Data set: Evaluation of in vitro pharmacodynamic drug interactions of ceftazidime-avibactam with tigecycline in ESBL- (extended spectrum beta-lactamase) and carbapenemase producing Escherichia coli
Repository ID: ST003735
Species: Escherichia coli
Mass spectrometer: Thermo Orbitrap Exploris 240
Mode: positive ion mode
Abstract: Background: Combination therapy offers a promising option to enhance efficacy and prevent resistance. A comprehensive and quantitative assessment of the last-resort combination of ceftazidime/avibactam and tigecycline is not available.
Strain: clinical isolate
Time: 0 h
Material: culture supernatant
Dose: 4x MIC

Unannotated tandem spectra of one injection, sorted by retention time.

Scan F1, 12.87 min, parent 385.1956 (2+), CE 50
{"mz_values": [84.0806, 94.7190, 104.8573, 127.0876, 175.1165, 195.6992, 228.4003, 228.4323, 507.1198, 526.2995],
 "intensity_values": [23, 28, 22, 30, 24, 27, 73, 100, 25, 31]}

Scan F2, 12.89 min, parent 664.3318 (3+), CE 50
{"mz_values": [228.3954, 228.4273, 613.9801, 650.0046, 715.2949, 805.8527, 826.5539, 854.4280, 1106.9417, 1166.5525, 1696.5138],
 "intensity_values": [24, 100, 7, 14, 7, 7, 8, 9, 7, 7, 8]}

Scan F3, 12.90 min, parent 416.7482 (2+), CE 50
{"mz_values": [99.3041, 128.1062, 129.1022, 130.0860, 147.1128, 151.6574, 155.6001, 173.1282, 194.9964, 213.3872, 228.3754, 228.3865, 228.4008, 228.4359, 292.6988, 560.8466, 632.3753, 789.7568],
 "intensity_values": [19, 27, 25, 28, 36, 18, 18, 100, 19, 18, 21, 22, 36, 35, 22, 21, 43, 22]}

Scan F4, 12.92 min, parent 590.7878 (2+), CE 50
{"mz_values": [129.1021, 155.0810, 190.2908, 190.8880, 228.4045, 228.4351, 317.9797, 440.2337, 521.0074, 1027.9788],
 "intensity_values": [25, 21, 19, 19, 100, 56, 22, 21, 24, 23]}

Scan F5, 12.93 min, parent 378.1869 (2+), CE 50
{"mz_values": [84.0807, 120.3976, 129.1034, 151.6903, 217.1183, 333.5962, 368.5893, 650.7119],
 "intensity_values": [32, 19, 22, 20, 100, 21, 19, 21]}

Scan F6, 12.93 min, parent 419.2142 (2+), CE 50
{"mz_values": [127.0865, 128.4538, 135.4838, 155.0821, 171.0757, 228.4090, 228.4397, 283.3797, 683.3443],
 "intensity_values": [36, 9, 10, 12, 11, 100, 13, 11, 28]}

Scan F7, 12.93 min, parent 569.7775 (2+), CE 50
{"mz_values": [127.0870, 155.0810, 159.1275, 171.0768, 222.2603, 228.4151, 280.8613, 372.2243, 457.2279, 474.2140, 672.2770],
 "intensity_values": [78, 40, 39, 76, 39, 100, 41, 60, 56, 48, 47]}

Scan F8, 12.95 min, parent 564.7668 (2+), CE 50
{"mz_values": [127.0869, 187.1096, 228.4065, 228.4334, 674.5847, 1051.9272],
 "intensity_values": [54, 70, 100, 84, 44, 47]}

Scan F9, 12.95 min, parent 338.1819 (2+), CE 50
{"mz_values": [84.0806, 88.0391, 94.0100, 95.0607, 97.0757, 98.0602, 107.0494, 110.0600, 112.0866, 115.0867, 116.0704, 121.7430, 123.0451, 130.0980, 136.0757, 140.0817, 147.9101, 154.9929, 156.0659, 157.1083, 158.0924, 175.1190, 228.3680, 228.4259, 275.1510, 278.1512, 279.1339, 304.1283, 321.1556, 338.1819],
 "intensity_values": [11, 4, 4, 6, 5, 12, 8, 10, 57, 7, 25, 6, 6, 6, 36, 12, 4, 5, 8, 5, 17, 100, 5, 17, 5, 18, 16, 6, 52, 92]}

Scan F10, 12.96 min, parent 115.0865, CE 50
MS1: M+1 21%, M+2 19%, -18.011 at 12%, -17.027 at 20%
{"mz_values": [70.0249, 70.0650, 97.0748, 115.0869],
 "intensity_values": [3, 100, 3, 10]}

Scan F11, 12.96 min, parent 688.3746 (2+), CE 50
{"mz_values": [158.3547, 171.0762, 200.9937, 228.3273, 228.3849, 228.4345, 228.4503, 228.4967, 229.9029, 268.9899, 335.8728, 603.3235, 688.3770, 716.8777, 853.8378],
 "intensity_values": [27, 28, 25, 27, 84, 100, 72, 26, 28, 27, 24, 69, 71, 25, 27]}

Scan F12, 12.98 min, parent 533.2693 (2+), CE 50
{"mz_values": [138.4264, 228.4264, 237.2302, 271.6697, 760.7801, 876.8112],
 "intensity_values": [78, 100, 66, 63, 71, 73]}

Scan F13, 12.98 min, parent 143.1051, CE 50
{"mz_values": [55.0544, 70.0650, 95.8990, 112.0870],
 "intensity_values": [23, 100, 24, 41]}

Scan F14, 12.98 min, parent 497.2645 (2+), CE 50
{"mz_values": [161.3290, 188.1162, 215.1082, 228.4038, 228.4517, 340.9633, 426.4223, 624.0515, 727.0224, 944.8174],
 "intensity_values": [27, 30, 27, 100, 76, 26, 26, 28, 28, 40]}

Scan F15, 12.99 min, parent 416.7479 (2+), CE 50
{"mz_values": [124.6119, 228.4099, 305.0615],
 "intensity_values": [9, 100, 9]}

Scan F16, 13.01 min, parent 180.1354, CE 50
{"mz_values": [44.9516, 60.0557, 61.0589, 73.0751, 74.0785, 96.0289, 116.1004, 120.0844, 121.0879, 134.1109, 165.1653, 180.1356],
 "intensity_values": [5, 8, 40, 100, 79, 5, 6, 15, 9, 11, 6, 12]}

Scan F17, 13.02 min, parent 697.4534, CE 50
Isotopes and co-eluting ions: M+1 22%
{"mz_values": [116.0706, 158.8218, 174.8176, 175.1190, 199.0849, 305.9041, 351.8118],
 "intensity_values": [15, 7, 7, 100, 7, 8, 7]}

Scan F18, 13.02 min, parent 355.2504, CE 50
{"mz_values": [59.6838, 70.0651, 110.3860, 124.5087, 130.0679, 181.8811, 228.3977, 228.4301],
 "intensity_values": [9, 16, 11, 9, 9, 11, 52, 100]}

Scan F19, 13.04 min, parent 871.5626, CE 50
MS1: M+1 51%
{"mz_values": [158.3570, 175.1179, 228.4115, 277.3081],
 "intensity_values": [8, 42, 100, 9]}

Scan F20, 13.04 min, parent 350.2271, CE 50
{"mz_values": [60.0554, 61.9293, 70.0649, 71.0685, 175.1193, 176.1226, 290.8908],
 "intensity_values": [39, 21, 100, 22, 56, 30, 24]}

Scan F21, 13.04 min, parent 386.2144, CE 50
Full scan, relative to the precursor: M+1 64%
{"mz_values": [70.0650, 88.1235, 127.0868, 272.1368, 386.2149],
 "intensity_values": [100, 8, 19, 8, 23]}

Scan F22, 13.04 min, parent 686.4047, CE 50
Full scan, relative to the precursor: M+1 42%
{"mz_values": [119.9609, 317.3799, 338.1826, 477.4170],
 "intensity_values": [33, 38, 100, 39]}

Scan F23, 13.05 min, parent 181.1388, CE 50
{"mz_values": [44.0324, 61.0589, 74.0784, 75.0626, 76.0941, 103.0766, 117.1040, 121.0873, 135.1141, 164.1125, 181.1389],
 "intensity_values": [1, 36, 100, 2, 4, 1, 3, 20, 10, 5, 15]}

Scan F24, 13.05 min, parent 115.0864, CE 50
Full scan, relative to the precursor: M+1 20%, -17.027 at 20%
{"mz_values": [70.0651, 81.9521, 97.0761, 115.0867],
 "intensity_values": [100, 2, 4, 13]}

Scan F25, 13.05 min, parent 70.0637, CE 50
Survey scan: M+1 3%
{"mz_values": [41.0384, 43.0541, 70.0650],
 "intensity_values": [1, 1, 100]}

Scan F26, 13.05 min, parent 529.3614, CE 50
{"mz_values": [63.6812, 136.2260, 156.1766, 177.4130, 197.2335, 216.7218, 228.4175],
 "intensity_values": [12, 11, 14, 12, 12, 12, 100]}

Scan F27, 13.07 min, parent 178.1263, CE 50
{"mz_values": [40.8120, 40.8903, 43.8594, 48.6108, 60.0557, 70.0651, 71.0685],
 "intensity_values": [38, 42, 38, 50, 90, 59, 100]}

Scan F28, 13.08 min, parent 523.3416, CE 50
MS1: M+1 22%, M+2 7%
{"mz_values": [70.0651, 116.0703, 175.1194, 299.8040],
 "intensity_values": [47, 20, 100, 18]}

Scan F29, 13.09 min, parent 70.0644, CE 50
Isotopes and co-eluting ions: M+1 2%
{"mz_values": [41.0385, 43.0541, 68.0495, 70.0651],
 "intensity_values": [1, 1, 1, 100]}

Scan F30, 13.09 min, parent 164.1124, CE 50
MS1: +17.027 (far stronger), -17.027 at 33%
{"mz_values": [45.4848, 48.2211, 74.0786, 95.7544, 100.3270, 117.1037, 164.1123],
 "intensity_values": [27, 25, 94, 27, 26, 100, 70]}

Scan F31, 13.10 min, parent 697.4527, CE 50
{"mz_values": [127.0864, 175.1190, 202.9292, 469.3402],
 "intensity_values": [71, 100, 53, 62]}

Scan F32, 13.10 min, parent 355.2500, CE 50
{"mz_values": [64.1387, 73.2130, 95.1776, 128.6833, 132.2382, 153.3070, 162.1997, 164.0835, 196.0763, 228.4167],
 "intensity_values": [44, 49, 41, 43, 46, 41, 49, 44, 50, 100]}

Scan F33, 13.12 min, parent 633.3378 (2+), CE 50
{"mz_values": [228.4145, 260.5697, 405.2241, 581.8380, 691.4849, 857.4147, 876.2845],
 "intensity_values": [100, 31, 43, 30, 33, 33, 32]}

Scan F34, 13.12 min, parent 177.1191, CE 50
{"mz_values": [60.0555, 61.0529, 61.0589, 70.0650, 71.0683, 72.0718, 72.0805, 117.0745, 118.0753, 130.0974, 132.1017],
 "intensity_values": [38, 5, 6, 100, 36, 20, 5, 4, 14, 5, 4]}

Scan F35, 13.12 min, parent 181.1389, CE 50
{"mz_values": [61.0589, 70.0650, 74.0784, 75.0622, 76.0942, 117.1037, 120.1030, 121.0872, 135.1142, 164.1123, 181.1390],
 "intensity_values": [31, 2, 100, 1, 5, 2, 1, 16, 10, 3, 11]}

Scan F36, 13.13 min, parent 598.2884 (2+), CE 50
{"mz_values": [135.7304, 152.3980, 223.7183, 228.4077, 277.4681, 346.9386, 406.8826, 428.2025, 758.3429, 955.5638],
 "intensity_values": [18, 19, 23, 100, 18, 21, 20, 34, 34, 19]}

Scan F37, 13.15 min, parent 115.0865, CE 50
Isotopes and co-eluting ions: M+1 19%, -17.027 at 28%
{"mz_values": [63.0312, 70.0650, 97.0761, 115.0868],
 "intensity_values": [2, 100, 5, 11]}

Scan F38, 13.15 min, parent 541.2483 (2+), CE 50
{"mz_values": [187.1085, 228.4076, 228.4395, 253.9435, 462.9914, 628.2800],
 "intensity_values": [53, 100, 49, 24, 27, 25]}

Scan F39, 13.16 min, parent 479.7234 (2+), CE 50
{"mz_values": [100.7216, 228.3949, 228.4269, 274.6503, 331.1767, 605.7282, 853.3629],
 "intensity_values": [9, 19, 100, 15, 11, 9, 11]}

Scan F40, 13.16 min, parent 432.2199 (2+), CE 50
{"mz_values": [93.9802, 98.4986, 102.0549, 112.0863, 115.0872, 116.0703, 129.1020, 139.1413, 141.8645, 158.0925, 175.1189, 211.2086, 228.4229, 263.9297, 301.4367, 432.2198, 519.3329],
 "intensity_values": [8, 6, 22, 7, 6, 12, 18, 6, 6, 15, 17, 6, 100, 8, 6, 48, 6]}
